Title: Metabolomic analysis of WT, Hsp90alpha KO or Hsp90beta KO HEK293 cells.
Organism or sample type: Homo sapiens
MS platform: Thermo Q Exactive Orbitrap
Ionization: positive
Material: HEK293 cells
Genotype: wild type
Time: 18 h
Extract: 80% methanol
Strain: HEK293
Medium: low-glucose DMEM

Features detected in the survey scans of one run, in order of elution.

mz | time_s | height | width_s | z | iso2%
289.069 | 426 | 5.7e4 | 10 | - | -
358.701 | 426 | 5.7e4 | 10 | - | -
542.222 | 426 | 5.6e4 | 12 | - | -
319.116 | 426 | 4.7e4 | 11 | - | -
136.021 | 426 | 4.5e4 | 54 | - | -
341.098 | 426 | 4.2e4 | 6 | - | -
82.065 | 426 | 2.9e4 | 17 | - | -
255.118 | 427 | 3.5e5 | 42 | - | -
132.113 | 427 | 1.9e5 | 16 | - | -
132.090 | 427 | 1.7e5 | 10 | - | -
227.919 | 427 | 9.9e4 | 8 | - | -
190.107 | 427 | 8.6e4 | 73 | - | -
383.146 | 427 | 7.8e4 | 8 | - | -
118.122 | 427 | 7.4e4 | 68 | - | -
348.174 | 427 | 7.0e4 | 15 | - | -
180.044 | 427 | 6.1e4 | 37 | - | -
177.504 | 427 | 5.0e4 | 7 | - | -
180.077 | 427 | 4.9e4 | 11 | - | -
172.169 | 427 | 4.4e4 | 5 | - | -
84.081 | 428 | 1.6e5 | 38 | - | -
342.133 | 428 | 1.5e5 | 10 | - | -
329.142 | 428 | 9.7e4 | 11 | - | -
86.094 | 428 | 9.3e4 | 6 | - | -
257.116 | 428 | 7.4e4 | 12 | - | -
411.104 | 428 | 5.5e4 | 7 | - | -
476.166 | 428 | 5.4e4 | 16 | - | -
140.082 | 428 | 4.9e4 | 57 | - | -
408.102 | 428 | 4.2e4 | 8 | - | -
438.242 | 430 | 1.3e5 | 15 | 1 | -
476.201 | 430 | 8.7e4 | 15 | - | -
454.219 | 430 | 7.7e4 | 15 | - | -
301.106 | 430 | 7.2e4 | 10 | - | -
364.115 | 430 | 6.6e4 | 10 | - | -
713.902 | 430 | 6.4e4 | 11 | - | -
395.140 | 430 | 5.0e4 | 8 | - | -
416.224 | 430 | 4.4e4 | 8 | - | -
176.029 | 431 | 2.3e5 | 13 | - | -
158.081 | 431 | 7.3e4 | 17 | - | -
406.809 | 431 | 6.6e4 | 12 | - | -
460.223 | 431 | 6.4e4 | 15 | - | -
272.099 | 431 | 6.1e4 | 23 | - | -
407.223 | 431 | 6.1e4 | 10 | - | -
181.014 | 431 | 5.3e4 | 18 | - | -
333.133 | 431 | 5.2e4 | 11 | - | -
161.091 | 431 | 4.6e4 | 11 | - | -
252.065 | 431 | 3.9e4 | 9 | - | -
160.108 | 432 | 1.5e5 | 12 | - | -
103.123 | 432 | 1.3e5 | 43 | - | -
176.091 | 432 | 4.7e4 | 6 | - | -
127.050 | 432 | 3.4e4 | 69 | - | -
142.050 | 432 | 3.2e4 | 15 | - | -
185.021 | 433 | 6.7e4 | 58 | - | -
423.200 | 433 | 5.8e4 | 7 | - | -
179.102 | 433 | 4.8e4 | 11 | - | -
431.106 | 433 | 4.4e4 | 6 | - | -
367.168 | 433 | 3.7e4 | 17 | - | -
293.078 | 435 | 2.0e5 | 38 | - | -
277.100 | 435 | 1.3e5 | 27 | - | -
190.014 | 435 | 7.5e4 | 10 | - | -
200.996 | 435 | 6.7e4 | 44 | - | -
164.056 | 435 | 6.3e4 | 15 | - | -
205.055 | 435 | 6.0e4 | 12 | - | -
288.032 | 435 | 5.3e4 | 7 | - | -
321.108 | 435 | 4.6e4 | 9 | - | -
217.107 | 435 | 4.3e4 | 82 | - | -
405.127 | 435 | 4.1e4 | 12 | - | -
296.052 | 435 | 3.8e4 | 16 | - | -
321.096 | 435 | 3.5e4 | 10 | - | -
274.071 | 435 | 3.5e4 | 15 | - | -
98.975 | 435 | 3.2e4 | 61 | - | -
261.043 | 435 | 3.0e4 | 10 | - | -
368.142 | 435 | 2.9e4 | 16 | - | -
95.060 | 436 | 3.5e5 | 5 | - | -
138.055 | 436 | 2.2e5 | 25 | - | -
262.059 | 436 | 7.7e4 | 14 | - | -
186.038 | 436 | 7.3e4 | 11 | - | -
156.113 | 436 | 5.8e4 | 53 | - | -
236.073 | 436 | 4.7e4 | 14 | - | -
331.001 | 436 | 3.8e4 | 57 | - | -
140.107 | 436 | 3.2e4 | 56 | - | -
211.996 | 437 | 1.9e5 | 12 | - | -
175.108 | 437 | 7.9e4 | 14 | - | -
216.058 | 437 | 5.0e4 | 11 | - | -
221.033 | 437 | 4.5e4 | 11 | - | -
104.992 | 438 | 1.3e5 | 53 | - | -
128.954 | 438 | 1.1e5 | 11 | - | -
146.081 | 438 | 1.0e5 | 16 | - | -
236.050 | 438 | 8.3e4 | 14 | - | -
204.087 | 438 | 5.0e4 | 24 | - | -
334.054 | 438 | 4.5e4 | 10 | - | -
168.062 | 438 | 4.4e4 | 11 | - | -
239.139 | 438 | 4.0e4 | 47 | - | -
394.103 | 440 | 3.6e4 | 11 | - | -
374.138 | 441 | 6.7e4 | 10 | - | -
396.120 | 441 | 4.4e4 | 9 | - | -
95.060 | 442 | 3.7e5 | 6 | - | -
156.065 | 442 | 8.6e4 | 12 | - | -
174.076 | 442 | 8.6e4 | 12 | - | -
183.061 | 442 | 4.6e4 | 53 | - | -
222.112 | 442 | 4.1e4 | 19 | - | -
